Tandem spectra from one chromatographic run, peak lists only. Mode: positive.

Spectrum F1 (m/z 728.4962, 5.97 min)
mz	RA
728.4953	100
726.9846	1
726.5784	1
726.4958	3
726.0250	3
725.5579	2
725.4897	2
424.3622	1
389.7640	1
337.1110	2
302.2051	1
273.1855	2
243.1558	1
99.0750	1

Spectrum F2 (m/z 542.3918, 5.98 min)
mz	RA
539.5393	27
539.4324	21
487.3233	16
429.2546	16
243.1729	31
231.1951	27
214.1545	87
185.1335	81
175.1355	21
174.1566	16
173.1514	100
117.0875	30
115.1088	83
81.0269	63

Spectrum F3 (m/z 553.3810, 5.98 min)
mz	RA
553.3832	100
551.4235	1
550.6315	2
471.3654	1
295.1176	1
272.6978	1
272.1951	1
244.1794	1
243.1732	2
186.1347	1
179.1091	1
173.1548	2
165.1255	1
115.0945	1

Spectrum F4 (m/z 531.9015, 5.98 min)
mz	RA
457.6934	10
295.1171	14
257.0206	11
233.1767	37
204.1454	12
176.1305	10
175.1320	74
174.1559	10
173.2204	14
173.1509	54
117.0880	100
115.1076	41
99.0676	11
77.0556	10

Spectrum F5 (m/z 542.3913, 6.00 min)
mz	RA
445.3107	12
429.2806	13
371.2403	13
289.2397	10
233.1724	15
231.1940	23
214.1543	30
185.1330	49
175.1319	11
174.1550	14
173.1523	100
117.0885	18
115.1085	62
81.0258	53

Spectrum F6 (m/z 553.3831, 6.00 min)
mz	RA
553.3822	100
551.4433	1
551.3355	1
550.6263	1
548.5797	1
480.4715	1
473.3749	1
471.4136	1
471.3665	1
278.2470	1
243.1789	2
233.1710	1
214.1701	1
115.1074	2

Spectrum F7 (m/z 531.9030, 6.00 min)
mz	RA
423.3744	4
291.2176	10
234.1749	5
233.1749	15
175.1309	33
173.1526	17
118.0902	9
117.0877	100
116.1104	4
115.1068	32
108.0839	9
103.0742	4
99.0777	8
81.0687	4

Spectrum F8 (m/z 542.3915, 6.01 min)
mz	RA
387.2824	13
283.2763	15
282.2765	12
272.1986	13
231.1954	38
214.1549	46
185.1331	80
175.1333	16
173.1522	100
145.1197	12
117.0866	38
115.1093	69
101.0920	12
81.0269	66

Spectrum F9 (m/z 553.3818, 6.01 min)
mz	RA
553.3807	100
551.4372	1
551.3947	1
550.9082	1
550.6093	1
549.4201	1
545.5281	1
454.7963	1
239.0902	1
214.1515	1
185.1309	2
173.1503	1
166.1247	1
115.1183	1

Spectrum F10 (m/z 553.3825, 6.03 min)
mz	RA
553.3829	100
551.4307	4
551.3307	2
551.2487	1
550.4464	1
471.3619	2
296.2546	1
277.2004	2
277.1860	2
248.1505	2
233.0963	1
171.0999	1
149.0983	1
99.0764	1

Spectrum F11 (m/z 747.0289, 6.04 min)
mz	RA
745.5220	40
745.1837	60
744.8458	52
744.5715	56
743.5663	100
563.3822	29
505.3497	26
389.2536	29
273.1880	32
244.1681	33
233.1740	33
215.1407	28
186.1238	48
117.0887	30

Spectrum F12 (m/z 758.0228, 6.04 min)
mz	RA
758.0208	100
756.5131	12
755.6318	3
755.5811	7
755.4459	4
754.4979	5
750.2236	4
714.4026	3
365.1355	4
337.0968	5
184.0760	4
175.1332	3
117.0856	4
108.0833	4

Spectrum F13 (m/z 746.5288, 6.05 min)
mz	RA
744.8406	41
744.5612	26
621.4135	33
447.2897	27
389.2548	32
302.2077	62
273.1858	55
244.1670	62
215.1435	100
186.1216	77
175.1318	62
157.1214	26
117.0905	26
99.0762	32

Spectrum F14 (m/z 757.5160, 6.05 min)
mz	RA
757.5181	100
755.6018	5
755.5637	3
755.0351	3
754.5327	2
753.5439	1
753.4789	2
731.1426	1
679.4681	1
397.3461	2
331.2307	2
309.1656	2
274.1974	1
175.1314	1

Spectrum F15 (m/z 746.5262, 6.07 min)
mz	RA
679.4582	29
563.3829	37
505.3346	30
447.2934	42
389.2537	49
302.2067	50
273.1854	74
244.1667	61
215.1438	100
186.1233	91
175.1319	51
157.1011	41
117.0873	72
99.0769	49

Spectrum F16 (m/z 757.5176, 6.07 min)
mz	RA
757.5176	100
755.5912	3
755.5059	2
755.0477	1
505.3358	1
337.1013	3
331.7253	2
329.2008	1
244.1676	1
215.1442	1
206.1377	1
186.1227	2
175.1307	2
157.1209	2

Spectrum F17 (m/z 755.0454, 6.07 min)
mz	RA
755.0355	100
751.4984	22
747.5241	21
737.4918	21
680.4632	21
530.2855	26
503.2847	21
418.3010	21
367.2648	22
337.1048	58
302.2112	36
233.1846	28
175.1338	26
99.0744	30

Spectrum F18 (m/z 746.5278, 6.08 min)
mz	RA
679.4580	28
621.4185	26
563.3763	34
389.2573	26
331.2275	28
302.2061	37
273.1860	87
244.1666	82
215.1445	99
186.1227	100
175.1321	48
157.1004	43
117.0877	71
99.0766	28

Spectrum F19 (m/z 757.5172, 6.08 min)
mz	RA
757.5172	100
755.5950	3
755.5425	3
755.4825	1
755.0377	2
754.5479	1
679.4642	1
621.4169	1
563.3823	1
389.2511	2
338.1153	1
337.1026	2
215.1430	1
186.1219	2

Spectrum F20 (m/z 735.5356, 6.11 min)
mz	RA
425.3126	21
367.2691	23
349.2578	23
291.2181	32
262.1972	56
233.1740	72
204.1534	51
175.1310	100
166.1262	59
157.1201	24
137.1044	99
117.0874	90
115.0725	32
108.0816	64

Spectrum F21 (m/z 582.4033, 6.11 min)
mz	RA
582.4037	100
580.4567	2
580.4185	2
579.4305	1
558.0092	2
359.2603	1
354.2030	1
279.0904	1
265.1648	1
243.1729	1
217.1868	1
146.0926	2
115.1083	3
101.0682	1

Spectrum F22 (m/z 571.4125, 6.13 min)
mz	RA
569.4313	16
552.5082	13
487.3255	15
369.2629	12
243.1761	17
233.1742	14
231.1956	38
214.1555	68
185.1336	36
175.1340	17
173.1528	100
117.0883	42
115.1079	55
81.0274	46

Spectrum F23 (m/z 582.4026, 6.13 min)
mz	RA
582.4034	100
579.9474	1
571.9126	1
558.0228	3
553.4816	1
429.3657	1
337.1237	1
301.2154	1
243.1946	1
175.1357	1
174.1539	1
173.1504	2
164.1601	1
115.1078	2

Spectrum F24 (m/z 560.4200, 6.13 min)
mz	RA
291.2128	6
234.1745	11
233.1747	22
176.1315	7
175.1332	43
174.1482	7
173.1522	24
118.0908	10
117.0876	100
116.1115	6
115.1079	63
115.0736	7
101.0914	19
99.0780	7

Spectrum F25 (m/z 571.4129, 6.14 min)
mz	RA
371.2419	14
289.2378	20
272.1972	15
243.1744	28
233.1729	20
231.1943	41
214.1532	87
185.1336	67
175.1314	22
174.1536	20
173.1523	100
117.0881	50
115.1086	93
81.0258	74

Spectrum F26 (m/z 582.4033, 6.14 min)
mz	RA
582.4025	100
580.4246	1
579.4361	1
566.5253	1
562.5167	1
561.5073	1
558.0115	1
267.1664	1
261.2463	1
244.2113	1
214.1391	1
185.1261	1
173.1326	1
115.1062	1

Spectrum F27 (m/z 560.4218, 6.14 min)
mz	RA
447.2663	8
349.2591	12
233.1744	43
175.1318	65
173.1512	49
157.1248	9
118.0915	11
117.0882	100
116.1108	7
115.1081	56
115.0676	13
108.0826	9
101.0931	9
99.0787	13

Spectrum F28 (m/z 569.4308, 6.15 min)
mz	RA
487.3236	11
427.3382	14
387.2778	11
371.2398	13
233.1736	10
231.1941	34
214.1534	69
185.1326	28
175.1321	15
173.1528	100
117.0876	20
115.1080	75
101.0921	13
81.0262	37

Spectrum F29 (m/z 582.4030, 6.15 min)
mz	RA
582.4025	100
580.4238	1
579.4264	1
561.5043	2
411.3638	1
301.2245	1
272.2007	1
243.1804	1
214.1569	1
185.1280	1
173.1533	1
117.0884	1
115.1067	2
81.0248	1

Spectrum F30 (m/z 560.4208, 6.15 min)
mz	RA
349.2570	15
233.1723	38
176.1341	9
175.1317	94
174.1581	8
173.1519	57
118.0925	14
117.0882	100
115.1084	45
115.0736	12
102.1005	8
101.0927	16
99.0786	7
81.0655	9

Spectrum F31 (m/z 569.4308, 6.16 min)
mz	RA
566.5660	16
429.2815	22
427.3391	25
371.2390	15
255.1531	17
243.1752	24
214.1557	47
185.1325	55
175.1325	15
173.1534	100
117.0868	35
115.1082	89
101.0915	15
81.0258	42

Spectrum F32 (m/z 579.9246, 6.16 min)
mz	RA
578.3580	20
571.4249	19
561.5034	24
560.5042	100
542.5059	18
396.3543	20
311.2593	24
261.2188	23
260.2335	24
244.2131	18
243.1778	49
214.1552	50
173.1463	21
115.1064	40

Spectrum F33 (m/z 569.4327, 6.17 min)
mz	RA
429.2793	18
311.2185	13
289.2363	16
243.1762	29
233.1764	19
231.1925	38
214.1533	76
185.1332	100
175.1328	13
174.1563	14
173.1513	56
117.0888	33
115.1084	77
81.0252	39

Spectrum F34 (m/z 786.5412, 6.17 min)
mz	RA
786.5405	100
784.6120	6
784.5431	7
784.1970	7
783.8615	9
783.6433	5
783.6001	8
783.5467	5
506.3418	9
471.3072	12
366.1355	11
365.2095	5
365.1345	36
338.1049	8

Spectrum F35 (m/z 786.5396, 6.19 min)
mz	RA
786.5391	100
784.5817	6
784.1931	6
784.0621	3
783.8813	3
783.5883	8
783.5262	6
618.4927	3
389.2488	5
366.1504	5
365.1396	6
337.1103	5
309.6963	3
261.2462	4

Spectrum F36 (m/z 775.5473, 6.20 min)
mz	RA
563.3806	31
561.3607	31
505.3363	31
447.2962	35
331.2285	44
302.2065	100
273.1865	67
244.1681	50
215.1447	63
157.1182	34
157.1036	31
117.0880	43
115.0716	46
99.0762	34

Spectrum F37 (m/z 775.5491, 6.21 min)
mz	RA
737.4992	40
621.4134	53
563.3779	39
447.2988	45
302.2087	78
273.1874	100
244.1675	83
215.1447	55
186.1227	97
175.1312	59
157.1005	58
117.0882	97
115.0732	39
99.0767	68

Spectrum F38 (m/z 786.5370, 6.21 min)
mz	RA
786.5398	100
784.5670	4
784.0602	3
783.6368	1
783.1894	1
783.0578	1
679.4604	1
621.4250	2
588.5394	2
563.3826	1
365.1375	5
281.1083	1
273.1878	2
186.1211	1

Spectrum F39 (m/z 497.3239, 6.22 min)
mz	RA
497.3238	100
495.5355	5
494.5641	11
476.4362	8
444.3443	3
349.1977	4
341.2753	3
282.1736	5
261.1207	4
213.1275	4
193.1208	3
188.1169	5
151.1110	3
147.0495	4

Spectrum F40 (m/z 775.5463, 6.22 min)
mz	RA
772.0187	34
679.4585	39
447.2957	35
331.2292	32
302.2097	40
273.1875	82
244.1658	67
233.1753	35
215.1437	64
186.1222	100
175.1316	37
157.1046	37
117.0879	73
115.0721	31

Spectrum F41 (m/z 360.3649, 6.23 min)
mz	RA
360.3632	100
358.0506	1
242.2810	3
241.2746	3
240.2689	11
207.1640	1
201.1469	1
188.9959	2
164.9870	1
163.0738	3
136.1077	4
120.0864	6
119.0825	42
117.0679	2

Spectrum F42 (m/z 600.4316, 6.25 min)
mz	RA
598.4718	36
597.4665	39
507.4195	19
371.2499	15
330.2424	15
243.1741	22
233.1752	26
231.1955	28
214.1576	54
185.1326	100
173.1530	64
117.0872	31
115.1066	37
81.0263	45

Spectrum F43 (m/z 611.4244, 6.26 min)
mz	RA
611.4228	100
609.5035	3
609.4639	3
472.3631	2
471.3677	3
423.3644	7
423.3324	1
373.3177	1
327.3281	1
310.2222	1
295.1096	1
239.2346	1
192.0526	1
171.1445	1

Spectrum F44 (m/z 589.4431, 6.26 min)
mz	RA
589.4423	14
587.4118	18
558.0107	15
449.3781	42
310.3091	20
291.2211	17
233.1714	52
175.1358	47
174.1404	14
173.1524	62
157.1187	12
117.0864	100
116.1098	13
115.1078	77

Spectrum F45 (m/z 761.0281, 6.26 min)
mz	RA
291.2162	37
262.1945	39
233.1747	81
204.1513	73
200.1208	36
175.1312	100
166.1264	44
157.1223	32
137.1042	97
117.0891	89
115.0720	40
108.0823	74
99.0750	38
87.0402	31

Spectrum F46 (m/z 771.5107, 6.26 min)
mz	RA
771.5139	100
769.6791	34
679.4562	19
505.3371	24
447.2959	36
337.1038	26
291.2184	23
244.1650	21
233.1736	27
186.1229	46
175.1296	27
117.0868	45
115.0713	23
81.0257	21

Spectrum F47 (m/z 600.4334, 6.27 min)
mz	RA
598.4661	24
597.4658	37
429.2756	16
301.2267	15
272.1965	21
243.1773	36
231.1949	26
214.1547	85
185.1327	67
175.1262	17
173.1524	100
117.0881	34
115.1075	61
81.0266	38

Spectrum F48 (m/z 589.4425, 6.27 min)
mz	RA
586.0420	14
559.0357	9
558.0204	17
449.3835	10
291.2162	11
233.1713	47
175.1319	59
173.1514	57
173.1225	10
118.0934	9
117.0878	100
115.1086	72
101.0928	25
99.0756	16

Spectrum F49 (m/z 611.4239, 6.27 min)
mz	RA
611.4252	100
609.5143	1
609.4603	1
609.3317	1
558.0415	1
471.3656	2
425.3792	1
265.1413	1
243.1626	1
217.0861	1
214.1453	1
173.1495	2
135.1290	1
115.1090	1

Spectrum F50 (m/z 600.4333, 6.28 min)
mz	RA
598.4705	23
597.4672	39
289.2370	14
272.1976	35
243.1760	35
233.1760	23
231.1966	39
214.1549	79
185.1335	67
175.1321	23
173.1531	100
117.0883	42
115.1090	97
81.0259	64

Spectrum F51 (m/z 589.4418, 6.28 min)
mz	RA
587.4362	7
449.3841	11
291.2171	7
239.1500	9
233.1745	40
231.1912	8
175.1318	55
174.1451	8
173.1540	36
118.0895	8
117.0880	100
115.1074	33
108.0823	9
99.0762	9

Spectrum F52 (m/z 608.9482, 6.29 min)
mz	RA
608.9526	68
607.4457	31
606.4339	35
600.9418	32
425.3769	35
411.3568	32
301.7206	39
301.2233	27
233.1666	25
231.1938	34
214.1572	53
173.1511	100
115.1070	50
81.0241	31

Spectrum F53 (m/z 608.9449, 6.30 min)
mz	RA
606.8839	38
605.4768	39
604.1008	45
603.8600	39
600.4314	43
329.2079	45
285.0140	41
272.1978	67
243.1721	83
233.1777	44
214.1593	66
173.1523	100
115.1075	99
101.0939	44

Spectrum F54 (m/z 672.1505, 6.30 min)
mz	RA
670.5258	58
669.5226	100
611.9207	9
507.4182	16
507.3790	9
447.2920	9
339.2287	17
302.2116	11
195.1465	17
186.1261	9
175.1320	14
137.1041	15
117.0872	11
108.0807	12

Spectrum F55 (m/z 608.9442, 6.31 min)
mz	RA
608.9481	56
607.4296	38
607.2796	20
605.6363	23
605.4130	22
590.4382	18
423.3623	20
272.1976	52
243.1726	35
219.1660	20
214.1558	100
173.1551	29
115.1066	94
95.0836	22

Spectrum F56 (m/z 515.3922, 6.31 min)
mz	RA
515.3931	100
513.5134	11
496.3400	7
469.7630	8
437.2531	7
328.1291	7
257.1974	7
206.1395	8
190.1663	8
189.0033	9
175.0612	9
139.1095	9
125.0918	7
123.0426	8

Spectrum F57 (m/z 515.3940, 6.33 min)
mz	RA
515.3937	100
513.3755	4
513.2163	5
513.0149	4
466.3457	5
459.3031	5
425.2566	4
403.2333	6
389.2326	4
267.1509	5
259.1970	5
210.0528	5
173.0739	12
109.0993	4

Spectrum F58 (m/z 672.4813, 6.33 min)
mz	RA
670.5245	83
669.5240	100
507.4147	23
447.2890	10
339.2297	16
244.1651	14
215.1561	15
175.1310	24
166.1230	18
137.1036	11
117.0870	40
108.0805	20
99.0775	15
87.0403	11

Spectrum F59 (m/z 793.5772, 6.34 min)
mz	RA
407.3044	24
349.2575	25
291.2209	50
262.1943	55
233.1756	85
204.1537	47
175.1300	100
166.1273	46
157.1197	37
145.1202	43
137.1047	66
117.0879	88
115.0722	22
108.0838	28

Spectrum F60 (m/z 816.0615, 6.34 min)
mz	RA
816.0594	100
814.5583	22
814.0797	6
813.6389	9
813.5905	6
813.4120	3
813.0869	5
811.0878	3
652.5784	6
439.3546	3
233.1712	3
175.1315	3
145.1207	3
99.0758	3

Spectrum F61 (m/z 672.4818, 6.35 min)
mz	RA
670.5280	55
669.6008	14
669.5223	100
507.4120	30
389.2471	21
339.2238	36
273.1900	14
253.8489	13
215.1566	17
195.8019	20
186.1219	42
166.1241	14
137.1042	21
108.0827	18

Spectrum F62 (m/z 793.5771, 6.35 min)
mz	RA
291.2171	51
262.1964	53
233.1758	100
204.1524	50
175.1306	67
166.1260	25
157.1211	35
145.1212	53
137.1037	32
117.0870	65
115.0718	34
108.0828	51
99.0760	23
87.0403	22

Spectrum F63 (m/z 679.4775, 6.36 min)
mz	RA
677.4536	25
676.9559	10
676.4996	9
603.4413	13
537.4070	11
496.8335	12
438.2862	10
380.2433	18
366.1660	14
365.1351	100
338.1088	10
337.1053	62
247.8277	10
233.1797	10

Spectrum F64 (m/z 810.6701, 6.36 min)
mz	RA
810.6712	16
806.5887	12
793.6429	14
447.2508	12
433.3455	15
366.1430	12
303.2154	13
244.1424	12
217.1820	24
215.1418	15
186.1238	25
175.1297	13
145.1185	100
101.0900	16

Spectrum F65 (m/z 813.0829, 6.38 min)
mz	RA
813.0859	100
810.6417	34
809.5823	42
737.5287	36
621.4241	52
563.3779	48
506.3548	33
505.3375	74
447.2916	36
215.1462	35
186.1214	48
175.1331	66
145.1224	50
117.0874	35

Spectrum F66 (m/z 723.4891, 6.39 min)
mz	RA
685.4358	24
665.4595	13
664.4596	49
663.4540	100
608.3956	18
607.3886	43
552.3350	13
551.3297	47
496.2667	14
495.2640	24
439.2072	10
383.1419	12
175.1325	8
117.0873	9

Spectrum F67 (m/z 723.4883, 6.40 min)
mz	RA
686.4319	9
685.4333	25
665.4583	11
664.4575	47
663.4534	100
609.4005	6
608.3914	19
607.3929	38
552.3301	14
551.3320	26
496.2690	10
495.2669	27
439.2026	13
175.1341	4

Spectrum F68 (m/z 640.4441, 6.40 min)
mz	RA
640.4432	100
638.6191	6
638.4709	3
637.9746	3
637.4247	2
561.4218	3
560.4272	14
559.4166	65
423.3685	2
411.3628	4
411.3257	3
337.1018	5
283.2834	2
243.1757	2

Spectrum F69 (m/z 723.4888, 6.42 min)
mz	RA
686.4377	8
685.4355	24
665.4651	8
664.4577	45
663.4550	100
647.4698	3
608.3950	17
607.3921	38
552.3329	10
551.3320	26
496.2711	8
495.2678	17
439.2028	7
117.0896	3

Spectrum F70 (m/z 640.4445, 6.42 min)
mz	RA
640.4449	100
638.6053	3
638.5502	1
638.4670	4
637.9691	6
637.5406	2
560.4232	6
559.4161	21
389.2892	1
337.1027	2
311.2953	2
214.1500	2
173.1481	2
81.0228	1

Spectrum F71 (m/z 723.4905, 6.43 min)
mz	RA
686.4332	7
685.4365	24
666.4679	3
665.4608	12
664.4572	44
663.4539	100
608.3937	14
607.3925	40
552.3338	9
551.3300	28
496.2707	8
495.2670	19
439.2056	9
383.1409	4

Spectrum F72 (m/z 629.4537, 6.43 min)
mz	RA
627.4728	19
298.7382	19
255.1558	24
243.1764	52
231.1945	51
214.1534	87
186.1379	20
185.1340	93
175.1299	19
174.1552	24
173.1535	100
117.0874	45
115.1081	100
81.0260	93

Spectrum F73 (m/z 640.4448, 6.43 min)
mz	RA
640.4447	100
638.8907	1
638.5490	1
638.4578	2
637.9619	1
560.4181	1
559.4219	8
330.7460	1
311.2986	2
301.2170	1
272.6950	1
243.1693	1
185.1362	1
115.1076	2

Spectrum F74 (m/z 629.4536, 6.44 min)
mz	RA
429.2863	14
301.2183	17
289.2403	14
243.1785	31
233.1754	18
231.1975	19
215.1569	16
214.1549	100
185.1332	64
175.1321	15
173.1528	66
117.0874	35
115.1076	53
81.0269	49

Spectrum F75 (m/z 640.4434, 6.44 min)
mz	RA
640.4456	100
638.6080	1
638.4683	3
637.9694	1
637.5344	1
560.4235	3
559.4172	4
552.6271	1
337.0998	1
325.1952	1
214.1553	1
173.1490	1
132.1000	1
115.1081	2

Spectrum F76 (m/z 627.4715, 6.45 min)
mz	RA
624.0350	75
485.3431	13
429.2861	13
369.2659	10
272.1976	21
243.1753	19
233.1752	11
231.1962	22
214.1543	88
185.1333	49
173.1518	100
117.0885	36
115.1083	84
81.0263	38

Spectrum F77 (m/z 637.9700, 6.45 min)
mz	RA
637.9634	73
636.1830	24
635.4600	76
629.4466	26
560.4190	35
559.4164	100
272.2004	30
243.1750	30
214.1528	29
175.1328	67
173.1529	42
115.1091	51
95.0984	23
81.0280	23

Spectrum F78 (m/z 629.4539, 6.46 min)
mz	RA
627.4774	17
429.2854	15
289.2365	15
272.1966	27
243.1769	48
233.1781	14
231.1968	40
214.1547	100
185.1326	86
175.1337	18
173.1532	98
117.0871	45
115.1081	81
81.0257	45

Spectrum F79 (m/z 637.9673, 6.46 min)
mz	RA
637.9677	100
635.5161	26
635.4719	33
559.4187	96
330.2408	26
243.1727	39
233.1688	26
231.1971	26
214.1517	26
185.1368	51
173.1502	62
117.0885	33
115.1092	61
81.0261	47

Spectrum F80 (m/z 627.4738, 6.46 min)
mz	RA
627.4743	16
625.0352	18
624.0338	100
543.3945	16
272.1920	20
243.1743	21
231.1954	30
214.1553	86
185.1344	55
175.1325	15
173.1505	86
117.0891	15
115.1080	80
81.0261	25

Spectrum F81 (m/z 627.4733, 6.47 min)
mz	RA
625.0303	15
624.0328	82
429.2815	13
301.2168	14
272.1979	14
243.1778	47
233.1765	13
231.1950	20
214.1546	64
185.1346	66
173.1515	100
117.0861	34
115.1094	37
81.0272	22

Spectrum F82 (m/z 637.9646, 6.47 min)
mz	RA
637.9567	84
635.5186	58
601.4261	52
559.4112	76
337.1020	36
311.2937	40
301.2241	36
243.1745	85
231.1946	43
173.1520	100
123.0375	42
117.0884	67
115.1069	78
81.0294	40

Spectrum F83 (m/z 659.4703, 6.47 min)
mz	RA
608.3954	14
607.3898	100
552.3328	20
551.3318	84
496.2708	17
495.2641	75
439.2068	16
411.3586	7
384.1473	8
383.1414	20
327.0822	11
173.1520	14
117.0854	7
115.1092	7

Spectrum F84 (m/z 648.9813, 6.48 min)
mz	RA
647.4230	13
646.4681	6
592.3364	7
341.2258	5
338.1068	14
337.1058	100
250.1468	5
233.1753	6
219.1733	5
175.1309	13
173.1519	17
163.1136	5
137.1016	4
115.1056	19

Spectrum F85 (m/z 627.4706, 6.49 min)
mz	RA
627.4761	32
625.0405	20
624.0273	100
289.2361	13
272.1942	10
243.1735	22
233.1750	10
231.1946	29
214.1543	55
185.1344	33
173.1531	57
117.0903	11
115.1081	46
81.0258	30

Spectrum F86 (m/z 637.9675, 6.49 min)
mz	RA
637.9662	100
559.4161	62
337.0941	37
325.2052	48
311.2929	60
283.2622	86
272.1989	46
243.1777	69
231.1938	38
224.1710	33
214.1566	82
185.1335	42
174.1562	37
115.1126	56

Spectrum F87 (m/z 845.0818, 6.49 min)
mz	RA
845.0828	100
843.5704	45
842.6606	9
842.5980	14
842.2505	13
841.9089	15
841.5765	21
622.4183	8
445.2837	7
337.1060	12
229.1425	7
186.1274	8
185.1099	12
175.1301	9

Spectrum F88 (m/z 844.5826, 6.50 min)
mz	RA
844.5839	100
843.0818	11
842.6024	5
842.2515	11
842.1138	4
841.9202	15
841.6598	5
841.5883	8
621.4271	5
499.3396	5
389.2582	4
387.2134	4
365.1407	6
273.1799	6

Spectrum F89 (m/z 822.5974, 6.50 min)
mz	RA
349.2509	28
309.2253	25
262.1959	30
233.1749	43
195.1461	37
176.1346	18
175.1312	89
166.1242	29
157.1193	37
117.0878	100
115.0705	17
108.0801	24
99.0760	15
87.0371	21

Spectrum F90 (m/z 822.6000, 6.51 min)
mz	RA
367.2728	13
349.2538	16
329.7479	14
291.2157	45
262.1906	29
233.1743	100
195.1472	26
175.1317	73
166.1256	41
159.1362	30
137.1055	14
117.0866	57
108.0805	30
99.0760	25

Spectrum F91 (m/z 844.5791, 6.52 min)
mz	RA
844.5802	100
842.6078	3
842.5626	3
842.2583	2
841.9053	4
841.6336	2
841.5721	7
796.5493	2
622.4189	2
621.4144	2
500.3520	2
389.2536	2
365.1396	4
298.9024	2

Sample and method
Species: Homo sapiens
Instrument: maXis
Study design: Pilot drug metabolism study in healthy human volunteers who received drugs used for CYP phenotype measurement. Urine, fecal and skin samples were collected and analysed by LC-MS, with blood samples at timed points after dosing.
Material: skin
Clinical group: healthy
Project: DrugMetabolism
